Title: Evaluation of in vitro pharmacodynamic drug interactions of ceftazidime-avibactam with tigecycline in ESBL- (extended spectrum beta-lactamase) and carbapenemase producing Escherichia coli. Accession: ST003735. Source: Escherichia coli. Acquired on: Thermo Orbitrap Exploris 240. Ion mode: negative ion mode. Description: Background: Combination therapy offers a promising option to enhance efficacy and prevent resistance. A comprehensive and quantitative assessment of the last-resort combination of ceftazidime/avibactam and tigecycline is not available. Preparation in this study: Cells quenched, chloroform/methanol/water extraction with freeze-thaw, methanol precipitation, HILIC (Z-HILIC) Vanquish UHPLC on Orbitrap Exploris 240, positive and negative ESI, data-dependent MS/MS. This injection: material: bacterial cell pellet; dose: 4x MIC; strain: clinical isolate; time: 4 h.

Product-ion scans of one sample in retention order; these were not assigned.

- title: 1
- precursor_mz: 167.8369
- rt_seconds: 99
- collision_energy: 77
m/z	intensity
52.3721	3
55.0286	3
132.8681	100
167.8370	9

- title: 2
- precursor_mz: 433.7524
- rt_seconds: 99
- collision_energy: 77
m/z	intensity
78.9591	87
152.9959	100
253.2178	23
281.2473	61

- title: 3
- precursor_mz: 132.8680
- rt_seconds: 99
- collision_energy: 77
m/z	intensity
65.0147	3
74.8013	2
111.2582	2
117.5419	2
132.8681	100

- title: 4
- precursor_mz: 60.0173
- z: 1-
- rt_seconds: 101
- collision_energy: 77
m/z	intensity
59.9855	1
60.0173	100

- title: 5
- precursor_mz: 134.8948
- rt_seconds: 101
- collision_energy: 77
m/z	intensity
91.0442	2
99.9262	13
134.8948	100

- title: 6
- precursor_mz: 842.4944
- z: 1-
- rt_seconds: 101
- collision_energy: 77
m/z	intensity
131.8215	4
140.0120	89
152.9960	100
253.2174	48
255.2330	53
391.2263	7
409.2354	9
691.5143	4
842.4968	7

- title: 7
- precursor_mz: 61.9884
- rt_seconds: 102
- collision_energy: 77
m/z	intensity
45.9935	8
61.9885	100

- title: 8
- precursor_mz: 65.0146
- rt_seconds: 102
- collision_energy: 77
m/z	intensity
64.0068	3
65.0146	100

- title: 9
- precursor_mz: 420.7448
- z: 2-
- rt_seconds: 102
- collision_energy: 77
m/z	intensity
89.5751	7
100.0550	7
116.3279	7
121.7450	7
152.9958	100
154.7428	7
191.3831	8
195.3208	7
253.2170	22
255.2331	75
291.6320	9
373.1783	8
633.7216	7

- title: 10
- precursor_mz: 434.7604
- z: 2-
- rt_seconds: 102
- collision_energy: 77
m/z	intensity
141.7730	8
152.9960	100
255.2331	71
281.2489	32
431.3197	8
459.4716	10
787.3008	9

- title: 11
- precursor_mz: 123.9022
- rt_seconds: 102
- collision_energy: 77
m/z	intensity
41.0146	28
45.9689	5
82.0305	8
82.0412	20
123.9022	100

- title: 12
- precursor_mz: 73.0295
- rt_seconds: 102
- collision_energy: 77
m/z	intensity
73.0296	100

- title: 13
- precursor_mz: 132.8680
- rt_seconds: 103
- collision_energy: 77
m/z	intensity
41.0463	2
49.9557	2
65.0147	3
111.9862	2
132.8680	100

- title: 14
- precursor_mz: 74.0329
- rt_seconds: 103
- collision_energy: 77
m/z	intensity
41.9989	6
47.2077	7
48.4494	5
74.0330	100

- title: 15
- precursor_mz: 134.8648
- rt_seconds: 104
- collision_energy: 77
m/z	intensity
65.4357	1
96.1705	2
99.9259	7
134.8656	100

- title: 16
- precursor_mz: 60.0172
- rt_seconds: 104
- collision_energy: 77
m/z	intensity
59.9854	1
60.0173	100

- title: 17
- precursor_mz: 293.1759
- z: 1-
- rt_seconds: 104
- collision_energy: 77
m/z	intensity
71.0140	6
96.9604	5
192.1157	7
193.1606	3
220.1470	50
221.1549	100
236.1057	58
293.1792	4

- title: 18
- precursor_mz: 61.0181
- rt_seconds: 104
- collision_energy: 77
m/z	intensity
61.0182	100

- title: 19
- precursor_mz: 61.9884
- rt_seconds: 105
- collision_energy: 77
m/z	intensity
45.9935	8
61.9885	100

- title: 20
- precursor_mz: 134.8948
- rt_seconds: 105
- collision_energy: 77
m/z	intensity
61.0164	3
99.9261	13
134.8947	100

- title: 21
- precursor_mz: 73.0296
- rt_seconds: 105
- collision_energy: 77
m/z	intensity
73.0296	100

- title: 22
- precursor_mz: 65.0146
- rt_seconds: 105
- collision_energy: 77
m/z	intensity
64.0067	3
65.0146	100

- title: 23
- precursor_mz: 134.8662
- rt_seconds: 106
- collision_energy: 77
m/z	intensity
75.0241	2
77.0819	2
85.0280	2
91.9725	2
99.9262	5
100.0036	2
134.8657	100

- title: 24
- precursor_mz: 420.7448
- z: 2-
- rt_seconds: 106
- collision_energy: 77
m/z	intensity
152.9961	100
154.5702	21
197.8460	25
237.3265	29
255.2331	78
372.9272	25

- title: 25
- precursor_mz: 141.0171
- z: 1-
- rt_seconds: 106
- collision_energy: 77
m/z	intensity
59.0139	100

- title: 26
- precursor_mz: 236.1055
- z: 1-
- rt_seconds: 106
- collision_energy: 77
m/z	intensity
59.0140	29
97.0792	26
177.0926	70
192.1162	66
236.1053	100

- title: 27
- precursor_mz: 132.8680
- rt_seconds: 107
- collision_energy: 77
m/z	intensity
53.9278	1
65.0147	3
106.0415	2
119.0850	2
132.8680	100

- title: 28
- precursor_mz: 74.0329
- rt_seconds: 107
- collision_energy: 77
m/z	intensity
71.3457	13
74.0329	100

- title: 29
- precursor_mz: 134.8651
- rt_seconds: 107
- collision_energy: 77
m/z	intensity
64.9820	2
99.9258	6
116.0133	2
134.8656	100

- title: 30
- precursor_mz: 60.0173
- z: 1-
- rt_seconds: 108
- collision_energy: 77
m/z	intensity
59.9855	1
60.0173	100

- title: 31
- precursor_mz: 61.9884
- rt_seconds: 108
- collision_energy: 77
m/z	intensity
45.9935	8
61.9885	100

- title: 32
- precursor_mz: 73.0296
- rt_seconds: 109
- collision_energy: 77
m/z	intensity
73.0296	100

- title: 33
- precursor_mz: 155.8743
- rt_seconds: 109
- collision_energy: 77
m/z	intensity
57.9758	100
67.0889	11
70.0127	11
86.0464	12
155.8750	34

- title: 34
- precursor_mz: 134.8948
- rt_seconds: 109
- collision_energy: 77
m/z	intensity
44.0610	3
99.9259	11
134.8947	100

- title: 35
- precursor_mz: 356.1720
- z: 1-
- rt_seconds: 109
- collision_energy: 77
m/z	intensity
61.9544	93
61.9884	96
220.9363	99
312.9482	100

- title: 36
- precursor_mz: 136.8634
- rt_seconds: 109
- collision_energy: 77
m/z	intensity
99.9260	6
136.8631	100

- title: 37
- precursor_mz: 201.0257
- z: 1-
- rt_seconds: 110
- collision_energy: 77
m/z	intensity
53.8308	9
59.0139	100
61.0292	9
195.1112	8

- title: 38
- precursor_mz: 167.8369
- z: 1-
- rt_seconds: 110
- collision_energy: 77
m/z	intensity
56.2239	3
61.1455	3
132.8680	100
134.5582	3
167.8377	11

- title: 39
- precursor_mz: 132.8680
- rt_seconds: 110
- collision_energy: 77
m/z	intensity
65.0145	3
81.9246	2
110.9257	1
132.8681	100

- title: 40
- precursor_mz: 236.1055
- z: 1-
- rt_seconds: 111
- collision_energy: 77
m/z	intensity
55.0012	18
59.0138	52
120.1463	20
177.0927	61
192.1156	56
236.1055	100

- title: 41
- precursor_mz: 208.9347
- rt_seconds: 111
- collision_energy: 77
m/z	intensity
55.3382	90
68.5741	100
77.8718	83
82.8339	83
98.7158	86
105.6855	85

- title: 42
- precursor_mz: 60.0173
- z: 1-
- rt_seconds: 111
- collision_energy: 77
m/z	intensity
59.9856	1
60.0173	100

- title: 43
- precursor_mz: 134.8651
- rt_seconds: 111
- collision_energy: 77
m/z	intensity
99.9261	5
134.8656	100

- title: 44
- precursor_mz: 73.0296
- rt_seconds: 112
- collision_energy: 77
m/z	intensity
71.8921	1
73.0296	100

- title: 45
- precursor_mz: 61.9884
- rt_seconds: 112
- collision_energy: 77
m/z	intensity
45.9935	8
61.9885	100

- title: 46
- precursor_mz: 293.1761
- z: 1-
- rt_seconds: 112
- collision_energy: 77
m/z	intensity
71.0139	6
96.9603	3
148.0530	2
192.1160	6
193.1591	2
218.0947	2
220.1471	50
221.1548	100
236.1055	68
274.8816	3
293.1796	4

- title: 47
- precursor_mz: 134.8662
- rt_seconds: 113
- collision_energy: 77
m/z	intensity
63.0127	1
99.9259	5
104.9283	1
134.8656	100

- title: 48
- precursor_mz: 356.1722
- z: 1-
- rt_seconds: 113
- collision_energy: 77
m/z	intensity
78.8846	100
89.0715	89
126.1008	98
187.1868	89
206.9109	96
263.8998	96

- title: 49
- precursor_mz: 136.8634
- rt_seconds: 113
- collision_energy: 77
m/z	intensity
43.0367	4
136.8630	100

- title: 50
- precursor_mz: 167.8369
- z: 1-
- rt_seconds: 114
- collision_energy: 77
m/z	intensity
58.1162	3
71.2782	3
132.8680	100
167.8374	16

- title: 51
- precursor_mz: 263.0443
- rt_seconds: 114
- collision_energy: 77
m/z	intensity
74.7861	88
79.0311	100
81.6412	98
96.3180	100
104.6726	94
112.7560	95
142.9654	97

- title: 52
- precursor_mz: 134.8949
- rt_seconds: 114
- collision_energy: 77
m/z	intensity
50.0799	4
59.0275	3
99.9258	13
134.8947	100

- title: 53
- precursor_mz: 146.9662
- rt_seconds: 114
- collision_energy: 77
m/z	intensity
41.0146	5
50.4941	5
61.9885	100
65.4439	4
77.9632	5
91.1869	4

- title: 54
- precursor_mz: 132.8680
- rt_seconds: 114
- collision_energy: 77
m/z	intensity
65.0147	2
74.0816	1
132.8681	100

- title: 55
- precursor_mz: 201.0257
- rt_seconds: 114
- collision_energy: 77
m/z	intensity
49.4868	8
59.0140	100
62.8469	9
87.5162	6
179.1055	7

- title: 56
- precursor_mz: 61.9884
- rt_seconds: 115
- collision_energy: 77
m/z	intensity
45.9935	6
61.9884	100

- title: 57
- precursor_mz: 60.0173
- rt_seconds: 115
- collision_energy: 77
m/z	intensity
59.0140	1
60.0173	100

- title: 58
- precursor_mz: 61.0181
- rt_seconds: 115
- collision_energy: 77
m/z	intensity
61.0182	100

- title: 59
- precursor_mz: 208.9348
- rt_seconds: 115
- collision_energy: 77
m/z	intensity
51.3679	90
55.5512	78
120.9983	84
121.2499	100

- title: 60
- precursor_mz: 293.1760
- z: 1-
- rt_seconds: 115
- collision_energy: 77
m/z	intensity
71.0140	7
96.9604	2
192.1156	5
193.1598	2
220.1472	53
221.1549	100
236.0748	3
236.1058	71
274.8829	4
293.1788	4

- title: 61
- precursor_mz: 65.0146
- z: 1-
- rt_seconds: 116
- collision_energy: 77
m/z	intensity
44.1145	1
65.0146	100

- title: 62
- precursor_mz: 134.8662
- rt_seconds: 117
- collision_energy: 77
m/z	intensity
61.9854	1
99.9260	4
134.8657	100

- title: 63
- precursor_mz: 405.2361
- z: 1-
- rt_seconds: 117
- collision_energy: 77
m/z	intensity
61.9886	100
299.8949	33

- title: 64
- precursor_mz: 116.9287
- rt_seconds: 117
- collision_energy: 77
m/z	intensity
43.1164	4
48.3189	4
57.3256	4
77.1650	5
92.2687	5
99.9259	32
116.9288	100

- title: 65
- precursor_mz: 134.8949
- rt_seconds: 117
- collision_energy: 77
m/z	intensity
57.0560	4
74.9269	4
99.9261	15
106.0924	4
134.8946	100

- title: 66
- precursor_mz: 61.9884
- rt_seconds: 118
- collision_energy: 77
m/z	intensity
45.9935	7
61.9885	100

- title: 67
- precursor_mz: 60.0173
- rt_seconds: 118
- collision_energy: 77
m/z	intensity
60.0173	100

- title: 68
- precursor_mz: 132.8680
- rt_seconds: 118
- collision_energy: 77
m/z	intensity
41.9728	2
65.0146	4
132.8681	100

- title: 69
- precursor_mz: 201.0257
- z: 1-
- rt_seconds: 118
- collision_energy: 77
m/z	intensity
46.1736	8
59.0139	100
80.4722	7
95.3620	7
135.2099	7
185.0711	7

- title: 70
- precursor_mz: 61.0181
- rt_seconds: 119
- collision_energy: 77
m/z	intensity
61.0181	100

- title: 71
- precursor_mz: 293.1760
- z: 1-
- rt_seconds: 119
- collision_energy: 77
m/z	intensity
71.0140	7
96.9603	3
192.1161	7
218.0939	2
220.1472	50
221.1549	100
236.0750	2
236.1057	58
274.8795	3
293.1797	4

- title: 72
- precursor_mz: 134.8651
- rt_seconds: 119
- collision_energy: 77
m/z	intensity
61.9785	1
99.9258	3
117.0188	2
134.8657	100

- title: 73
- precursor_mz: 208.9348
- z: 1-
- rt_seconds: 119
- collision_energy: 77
m/z	intensity
77.1071	91
91.4700	87
116.8025	100
128.3795	91

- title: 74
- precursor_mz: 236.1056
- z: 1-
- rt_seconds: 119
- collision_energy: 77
m/z	intensity
59.0140	67
177.0938	38
188.0761	37
190.9564	33
192.1158	73
236.1055	100
